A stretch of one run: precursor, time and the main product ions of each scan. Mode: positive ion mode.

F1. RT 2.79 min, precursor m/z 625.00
96.045 36
108.045 88
112.113 14
140.071 25
144.066 18
222.149 28
226.144 26
240.160 100
241.162 15
258.170 92
259.174 14
261.131 89
275.110 20
495.234 14

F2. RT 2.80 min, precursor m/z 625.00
81.034 14
96.045 37
108.045 94
140.071 26
144.066 19
222.149 31
226.145 27
240.160 100
241.163 15
258.171 97
259.174 13
261.131 94
275.110 28
495.233 15

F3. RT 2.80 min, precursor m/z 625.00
96.045 38
108.045 86
140.071 26
144.066 17
162.040 12
222.149 28
226.144 26
240.160 93
241.163 13
258.171 89
259.173 13
261.132 100
275.111 37
495.234 13

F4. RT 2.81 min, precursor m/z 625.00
81.034 12
96.045 36
108.045 80
140.071 22
144.066 17
162.040 15
222.149 25
226.144 25
240.160 86
241.163 12
258.170 80
261.131 100
275.110 37
495.233 14

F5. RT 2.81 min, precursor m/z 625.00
96.045 36
108.045 71
136.063 14
140.071 20
144.065 17
162.041 17
222.149 22
226.144 25
240.160 78
258.170 73
261.132 100
262.135 12
275.110 29
495.234 13

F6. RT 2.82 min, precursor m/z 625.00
96.045 34
108.045 62
140.071 17
144.066 16
162.041 15
178.033 11
222.149 20
226.144 24
240.160 67
258.170 63
261.131 100
262.136 12
275.110 16
495.233 12

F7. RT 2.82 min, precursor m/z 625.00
96.045 32
108.045 51
140.071 14
144.066 16
147.022 9
162.040 12
178.033 13
222.149 17
226.144 22
240.160 54
258.170 51
261.131 100
262.135 11
495.234 10

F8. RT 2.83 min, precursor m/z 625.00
96.045 26
108.045 36
126.055 7
140.071 9
144.065 13
147.022 9
178.033 12
222.149 11
226.145 18
240.160 36
258.170 35
261.131 100
262.135 11
495.234 9

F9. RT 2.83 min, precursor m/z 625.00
96.045 19
108.045 22
126.056 6
144.066 10
147.022 8
178.033 12
222.149 7
226.144 13
240.160 21
258.171 21
261.131 100
262.135 11
277.129 6
495.234 6

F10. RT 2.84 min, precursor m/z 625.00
96.045 18
108.045 16
144.065 8
147.022 8
178.033 10
222.149 5
226.144 12
240.160 14
258.170 14
261.131 100
262.135 12
277.128 8
284.113 5
495.234 6

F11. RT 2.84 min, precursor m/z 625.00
96.045 20
108.045 14
126.056 5
144.066 10
147.022 7
178.034 9
226.144 14
240.159 12
258.170 12
261.131 100
262.135 12
277.129 10
284.114 6
495.233 6

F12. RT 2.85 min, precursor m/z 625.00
96.045 34
108.045 20
126.056 9
144.066 16
162.039 7
178.034 9
226.145 23
240.160 13
258.170 13
261.131 100
262.135 12
277.129 11
442.207 12
495.234 8

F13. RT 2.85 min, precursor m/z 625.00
96.045 70
108.045 36
126.055 18
144.066 37
162.039 15
178.123 13
226.144 49
240.160 17
258.171 16
261.131 100
277.129 14
395.193 16
442.207 27
495.234 16

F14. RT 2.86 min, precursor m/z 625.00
84.960 16
96.045 100
108.045 49
126.055 29
144.066 54
162.039 25
178.123 17
226.145 74
258.169 16
261.132 58
279.094 16
395.192 33
442.206 30
495.235 22

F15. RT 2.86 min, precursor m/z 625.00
96.045 100
108.045 50
126.055 32
144.066 64
162.040 28
177.062 15
178.123 17
201.048 15
226.144 88
261.131 19
265.071 19
395.192 47
442.208 16
495.234 19

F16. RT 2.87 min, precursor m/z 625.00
96.045 89
108.045 44
126.055 33
144.066 69
162.040 27
177.063 15
178.123 16
201.047 12
226.144 100
227.147 13
265.070 16
395.192 40
495.234 17
598.274 13

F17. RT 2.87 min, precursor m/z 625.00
96.045 75
108.045 28
126.055 33
135.033 13
144.066 73
162.040 32
177.064 15
178.123 13
226.144 100
227.147 14
279.094 11
395.193 23
495.234 12
598.276 15

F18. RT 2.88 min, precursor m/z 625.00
96.045 81
108.045 19
126.055 32
135.032 18
144.066 75
162.041 41
177.065 19
178.123 14
226.144 100
227.148 14
279.094 10
395.192 13
495.233 12
598.276 18

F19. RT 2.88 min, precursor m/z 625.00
96.045 100
108.045 15
126.055 32
135.032 30
144.066 70
162.041 70
177.065 30
178.123 16
201.048 13
226.144 100
227.147 14
279.093 13
495.233 12
598.276 29

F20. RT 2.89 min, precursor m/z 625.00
96.045 100
126.056 20
134.048 14
135.033 41
144.066 48
162.042 89
177.065 41
178.123 18
226.144 64
279.094 12
436.224 13
495.234 13
598.276 42
599.279 13

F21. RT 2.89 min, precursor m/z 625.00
96.045 94
108.021 15
126.056 11
134.048 18
135.032 44
144.065 24
162.042 100
177.066 48
178.123 15
226.145 33
393.248 12
436.224 23
598.276 73
599.280 24

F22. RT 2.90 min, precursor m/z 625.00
96.045 71
108.021 13
134.048 20
135.032 46
148.040 11
162.042 100
163.045 11
177.066 45
178.123 11
226.144 14
393.246 10
436.223 28
598.276 90
599.279 29

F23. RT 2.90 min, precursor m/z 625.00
96.045 66
108.021 15
134.048 20
135.032 48
148.040 10
158.096 8
162.042 100
163.044 11
177.066 47
178.123 11
393.247 9
436.222 25
598.276 80
599.279 28

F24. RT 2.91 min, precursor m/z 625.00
96.045 67
108.021 16
134.049 20
135.032 48
148.040 9
158.096 11
162.042 100
163.045 11
177.066 47
178.123 11
393.248 10
436.223 17
598.276 54
599.279 18

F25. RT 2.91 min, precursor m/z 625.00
96.045 82
108.021 15
134.048 18
135.032 47
148.040 10
158.096 10
162.042 100
163.045 11
177.066 50
178.123 14
190.123 10
393.247 9
598.276 29
599.279 9

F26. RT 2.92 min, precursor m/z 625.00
96.045 100
108.021 14
134.048 17
135.032 44
148.040 9
158.096 10
162.042 94
163.044 10
177.066 44
178.038 8
178.123 18
190.124 9
393.247 9
598.275 13

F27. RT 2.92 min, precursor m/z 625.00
96.045 100
97.048 5
108.021 11
134.048 13
135.032 35
144.045 6
148.040 7
158.096 8
162.042 70
163.044 8
177.066 34
178.123 20
190.122 7
393.247 7

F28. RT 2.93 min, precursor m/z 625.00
96.045 100
97.048 5
108.021 10
134.048 11
135.032 31
144.045 9
148.039 6
158.096 9
162.042 63
163.043 6
177.066 29
178.123 20
190.123 6
393.247 6

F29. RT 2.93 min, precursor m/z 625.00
96.045 100
108.021 11
134.048 14
135.032 36
144.045 16
148.040 7
158.096 13
162.042 78
163.044 8
175.119 7
177.066 34
178.123 20
190.123 6
393.247 8

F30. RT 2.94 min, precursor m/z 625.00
96.045 82
108.021 15
134.048 19
135.032 45
144.045 21
148.040 9
158.096 16
162.042 100
163.044 11
175.120 8
177.066 44
178.123 15
318.156 7
393.248 9

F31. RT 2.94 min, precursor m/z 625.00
96.045 40
108.021 15
134.048 20
135.032 47
140.035 6
144.045 15
148.040 7
158.096 13
162.042 100
163.045 11
175.119 6
177.066 44
178.123 7
393.247 8

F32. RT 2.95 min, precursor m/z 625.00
96.045 21
107.038 5
108.021 15
134.048 21
135.032 47
140.035 6
144.045 9
148.039 6
158.096 8
162.042 100
163.045 11
177.066 46
178.065 5
393.247 6

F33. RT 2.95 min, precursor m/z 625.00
96.045 12
107.038 5
108.021 15
134.048 21
135.032 45
140.035 5
144.045 5
148.040 6
158.096 5
160.041 5
162.042 100
163.044 10
177.066 43
393.247 6

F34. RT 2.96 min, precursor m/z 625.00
96.045 10
107.038 5
108.021 14
134.048 19
135.032 43
137.071 5
148.040 8
162.042 100
163.044 11
177.066 44
178.065 5
393.247 6
495.234 6
496.242 7

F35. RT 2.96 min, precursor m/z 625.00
96.045 10
108.021 13
134.048 17
135.032 38
137.071 7
148.040 10
149.060 6
162.041 100
163.044 10
177.066 41
279.093 6
393.246 8
495.233 9
496.242 14

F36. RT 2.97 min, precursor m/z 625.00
96.045 13
108.021 10
134.049 14
135.032 30
137.071 11
148.040 16
162.041 100
163.044 11
177.065 34
239.140 11
279.094 10
393.247 12
495.234 15
496.243 21

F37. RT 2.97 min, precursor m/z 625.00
84.960 13
96.044 13
109.076 14
135.032 20
137.071 17
148.040 23
162.039 100
177.063 27
201.047 12
239.140 20
279.094 14
393.248 15
495.234 21
496.242 20

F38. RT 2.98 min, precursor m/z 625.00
109.077 17
112.112 13
135.033 15
137.071 22
148.040 29
162.038 100
177.061 20
239.140 22
279.094 14
324.091 14
391.158 20
393.246 16
495.234 17
496.241 15

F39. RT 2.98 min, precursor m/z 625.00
84.960 13
109.076 19
135.032 13
137.071 23
148.040 33
162.038 100
177.062 14
239.139 17
279.094 13
281.147 15
324.090 15
391.157 23
393.247 16
495.233 16

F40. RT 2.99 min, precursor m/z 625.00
84.960 12
109.076 22
135.032 14
137.071 25
138.056 12
148.040 41
162.038 100
201.048 11
279.094 13
281.148 13
324.090 15
391.157 15
393.246 14
495.233 13

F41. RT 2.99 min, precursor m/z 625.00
77.039 10
84.960 10
109.076 23
112.112 10
135.033 14
137.071 28
148.040 46
162.038 100
163.041 11
178.051 12
279.093 11
324.090 16
393.247 14
495.233 12

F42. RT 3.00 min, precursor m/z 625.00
84.960 10
109.076 22
112.112 10
135.033 14
137.071 29
148.040 46
162.038 100
163.040 13
178.050 12
201.048 10
279.093 10
324.090 15
393.247 12
495.233 10

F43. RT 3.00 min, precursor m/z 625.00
109.076 19
135.032 11
137.071 25
148.040 37
162.038 100
163.041 13
178.050 10
201.047 10
219.150 10
279.094 11
319.136 10
324.091 17
393.247 12
495.233 12

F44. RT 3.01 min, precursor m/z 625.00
109.076 18
137.071 24
147.054 11
148.039 24
162.038 100
163.041 12
201.047 10
219.149 12
279.094 11
305.158 10
319.136 10
324.090 17
393.246 12
495.233 13

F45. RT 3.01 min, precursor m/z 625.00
109.076 17
137.071 24
147.054 11
148.040 13
162.038 100
163.041 12
219.149 13
279.093 9
305.157 10
319.136 12
324.090 16
393.246 13
495.233 13
596.289 10

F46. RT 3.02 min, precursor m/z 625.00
109.076 17
137.071 23
147.054 9
162.038 100
163.041 11
219.150 14
305.158 14
317.153 9
319.137 13
324.090 15
393.246 14
495.232 14
496.235 9
596.290 12

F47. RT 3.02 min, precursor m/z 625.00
109.076 17
137.071 23
147.023 8
162.038 100
163.041 11
219.149 14
279.094 10
305.157 18
317.153 9
319.137 14
324.090 15
393.246 15
495.233 16
596.290 14

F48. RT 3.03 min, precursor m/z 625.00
84.960 9
109.076 17
137.071 22
162.038 100
163.041 12
219.149 14
279.093 9
305.157 24
319.137 15
324.090 15
393.247 16
495.233 17
496.234 9
596.291 16

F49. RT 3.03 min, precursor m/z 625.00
109.076 17
137.071 21
162.038 100
163.041 11
201.047 10
219.149 14
279.094 10
305.157 31
319.137 15
324.091 16
393.246 16
495.233 19
496.232 11
596.290 14

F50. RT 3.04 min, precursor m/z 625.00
109.076 17
130.051 11
137.071 22
162.038 100
163.041 12
219.149 17
305.157 40
319.136 16
324.090 15
393.246 18
477.222 11
495.233 20
496.229 13
596.290 12

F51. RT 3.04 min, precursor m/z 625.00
100.113 10
109.076 22
130.051 15
137.071 29
162.038 100
163.041 11
219.149 19
305.157 49
319.136 16
324.090 16
393.246 20
477.223 11
495.233 23
496.229 15

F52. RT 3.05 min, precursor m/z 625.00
100.112 11
109.076 29
130.051 17
137.071 38
162.038 100
163.041 10
219.149 26
305.157 63
319.136 17
324.090 15
393.246 18
477.223 13
495.234 26
496.233 13

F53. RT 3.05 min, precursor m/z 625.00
100.113 12
109.076 35
130.051 19
137.071 46
162.038 100
163.042 11
219.149 30
305.157 70
319.136 18
324.090 14
393.246 18
477.223 15
495.234 26
496.235 13

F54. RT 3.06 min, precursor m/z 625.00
100.112 12
109.076 32
130.051 20
137.071 38
162.038 100
219.149 30
272.049 16
305.157 83
319.136 17
324.090 14
393.246 18
477.222 17
495.233 31
496.237 13

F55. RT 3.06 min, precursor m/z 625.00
100.112 13
109.076 21
130.051 20
137.071 25
162.038 100
219.150 20
272.049 20
305.157 93
319.137 15
324.090 14
393.246 16
477.222 22
495.233 35
496.237 14

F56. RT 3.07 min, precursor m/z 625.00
100.112 13
130.051 20
137.071 15
162.038 100
226.044 16
272.050 25
305.157 96
306.161 13
319.137 13
324.091 12
393.246 16
477.223 22
495.234 40
496.238 13

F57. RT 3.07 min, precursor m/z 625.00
100.113 13
130.051 20
162.038 97
163.041 11
226.044 19
272.049 32
305.157 100
306.161 14
319.137 12
324.090 12
393.246 16
477.223 24
495.234 43
496.238 13

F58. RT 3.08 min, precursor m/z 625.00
84.045 12
100.112 13
130.051 21
162.038 91
190.997 11
226.044 20
272.049 34
305.157 100
306.160 12
319.136 11
393.247 15
477.223 23
495.233 42
496.236 12

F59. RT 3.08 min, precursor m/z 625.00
84.045 14
100.112 15
130.051 27
162.037 92
212.128 13
226.044 22
272.049 35
305.157 100
306.161 13
324.090 12
393.246 13
477.223 24
495.233 43
496.237 12

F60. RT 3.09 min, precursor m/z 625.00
84.045 17
100.113 16
130.051 30
162.037 96
190.998 14
212.128 14
226.044 23
272.049 40
305.157 100
306.160 12
393.246 14
477.223 33
495.233 55
496.237 15

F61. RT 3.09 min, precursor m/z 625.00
84.044 14
100.112 15
130.051 27
162.037 100
190.998 15
212.128 13
226.044 23
272.049 42
305.157 100
315.170 15
393.246 14
477.222 47
495.233 85
496.236 23

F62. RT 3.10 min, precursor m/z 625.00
130.052 18
160.064 11
162.038 89
190.998 15
226.044 21
244.054 11
272.049 35
305.157 80
315.170 17
393.247 12
477.223 57
478.226 15
495.234 100
496.236 26

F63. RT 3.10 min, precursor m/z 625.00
130.051 12
160.063 14
162.037 98
190.997 18
226.043 23
272.048 38
305.157 82
306.161 12
315.170 18
324.090 11
477.222 56
478.225 14
495.232 100
496.236 27

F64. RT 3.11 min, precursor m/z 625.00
160.064 14
162.037 100
163.040 11
190.997 17
226.043 22
272.049 35
305.157 76
306.160 10
315.170 11
324.090 11
393.246 11
477.222 36
495.233 68
496.236 17

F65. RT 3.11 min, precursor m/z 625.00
128.050 10
160.064 12
162.037 100
163.040 12
190.998 14
226.044 21
272.049 33
305.157 71
306.161 9
324.090 11
393.247 11
477.223 19
495.234 34
496.237 9

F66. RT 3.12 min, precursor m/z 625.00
118.065 8
128.050 10
162.037 100
163.040 11
190.997 10
226.043 19
272.049 32
305.157 69
306.161 9
319.136 11
324.090 12
393.246 11
477.223 9
495.233 16

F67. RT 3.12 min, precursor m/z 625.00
118.065 8
128.050 10
138.067 7
162.037 100
163.041 12
190.998 6
226.044 17
272.049 29
305.157 65
306.161 9
319.137 15
324.090 12
393.246 11
495.233 8

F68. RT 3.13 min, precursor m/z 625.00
84.960 7
91.054 6
118.065 8
128.050 10
138.066 8
162.038 100
163.041 11
226.044 16
272.050 29
305.158 72
306.161 9
319.137 21
324.091 12
393.248 12

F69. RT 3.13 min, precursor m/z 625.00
118.065 8
128.050 9
138.066 7
162.037 100
163.040 11
164.034 4
226.044 16
261.132 5
272.049 26
305.157 76
306.161 10
319.136 18
324.090 11
393.247 16

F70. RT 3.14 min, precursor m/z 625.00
118.065 7
128.050 9
138.066 7
162.037 94
163.041 11
226.044 14
272.049 23
305.157 100
306.161 13
319.137 10
324.090 10
393.247 21

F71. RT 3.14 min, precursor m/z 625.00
118.065 6
128.050 7
138.066 7
162.037 72
163.041 8
226.044 11
272.049 19
305.157 100
306.161 14
319.137 4
324.090 8
393.247 21

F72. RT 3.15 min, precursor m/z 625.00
118.066 6
128.050 6
138.067 9
162.038 72
163.040 8
195.088 4
226.044 14
272.049 22
305.158 100
306.161 14
324.091 8
393.247 20

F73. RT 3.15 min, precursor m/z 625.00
112.039 6
118.065 7
128.050 9
138.066 12
162.037 90
163.040 10
195.087 6
226.043 23
272.049 39
305.157 100
306.161 13
324.090 10
393.247 22
495.234 6

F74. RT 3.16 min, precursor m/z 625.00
112.040 8
118.065 8
128.050 9
138.066 12
162.037 100
163.040 11
226.044 36
272.049 61
273.052 9
305.157 66
306.161 8
324.090 12
393.247 25
495.234 11

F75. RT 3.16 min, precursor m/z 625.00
112.040 9
118.065 8
128.050 9
138.066 7
162.037 100
163.041 11
226.044 41
227.047 7
272.049 70
273.052 11
305.157 28
324.090 11
393.247 31
495.234 12

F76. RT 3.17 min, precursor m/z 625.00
108.045 6
112.040 10
118.065 8
128.050 10
162.037 100
163.041 11
226.044 34
272.049 60
273.052 9
305.157 11
324.090 11
393.247 39
394.250 8
495.234 10

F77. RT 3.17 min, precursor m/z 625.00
108.045 6
112.040 9
118.065 8
128.050 10
162.038 100
163.041 12
226.044 22
272.049 38
273.052 6
324.090 11
393.247 36
394.252 7
495.235 5
496.242 6

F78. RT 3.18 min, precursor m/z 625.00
108.045 5
112.040 10
118.065 8
128.050 10
162.037 100
163.041 11
226.044 11
272.049 19
324.091 11
393.247 25
394.250 5
496.243 9

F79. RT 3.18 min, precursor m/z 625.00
112.040 10
118.065 8
128.050 9
162.038 100
163.041 11
164.034 4
226.044 5
272.049 8
324.090 11
393.247 14
496.244 13

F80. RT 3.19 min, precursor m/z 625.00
112.040 10
118.066 8
124.040 4
128.050 9
162.038 100
163.041 11
164.034 4
324.091 12
393.247 6
496.244 11

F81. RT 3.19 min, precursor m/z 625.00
112.040 10
118.065 8
124.040 4
128.050 9
162.037 100
163.040 12
164.035 4
324.090 12
496.244 9

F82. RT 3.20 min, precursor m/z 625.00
112.040 9
112.113 4
118.065 7
128.050 9
162.037 100
163.040 11
164.035 4
324.090 12
496.244 5

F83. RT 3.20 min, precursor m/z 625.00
112.040 9
112.113 5
118.065 7
128.050 9
162.037 100
163.040 11
164.034 4
324.090 11

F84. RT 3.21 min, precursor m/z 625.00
112.040 9
112.113 5
118.065 8
128.050 9
162.037 100
163.040 11
164.034 4
324.090 12

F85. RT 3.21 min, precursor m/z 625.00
112.040 8
118.065 8
128.050 9
162.037 100
163.041 12
164.034 4
324.090 12

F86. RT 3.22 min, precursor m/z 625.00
112.040 9
118.065 8
128.050 9
162.037 100
163.040 11
164.035 4
324.090 12

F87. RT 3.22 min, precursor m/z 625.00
112.039 10
118.065 8
128.050 9
162.037 100
163.040 11
164.034 5
324.090 13

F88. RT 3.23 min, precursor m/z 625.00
112.040 12
118.065 8
128.050 9
162.038 100
163.041 11
164.034 4
324.091 13

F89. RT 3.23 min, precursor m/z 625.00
112.040 16
118.065 8
128.050 9
162.037 100
163.040 12
164.035 4
324.090 13

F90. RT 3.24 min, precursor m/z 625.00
112.040 20
118.065 8
128.050 9
162.037 100
163.041 12
164.034 4
324.090 13

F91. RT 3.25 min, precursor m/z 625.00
112.040 22
118.065 9
128.050 11
162.038 100
163.040 8
164.033 5
324.090 15

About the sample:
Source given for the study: cover crops
Sample: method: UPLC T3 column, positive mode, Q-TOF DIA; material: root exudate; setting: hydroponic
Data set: CoverCrop RootExudates LCMS/MS DIA
Keywords: cover crops, root exudates
Accession: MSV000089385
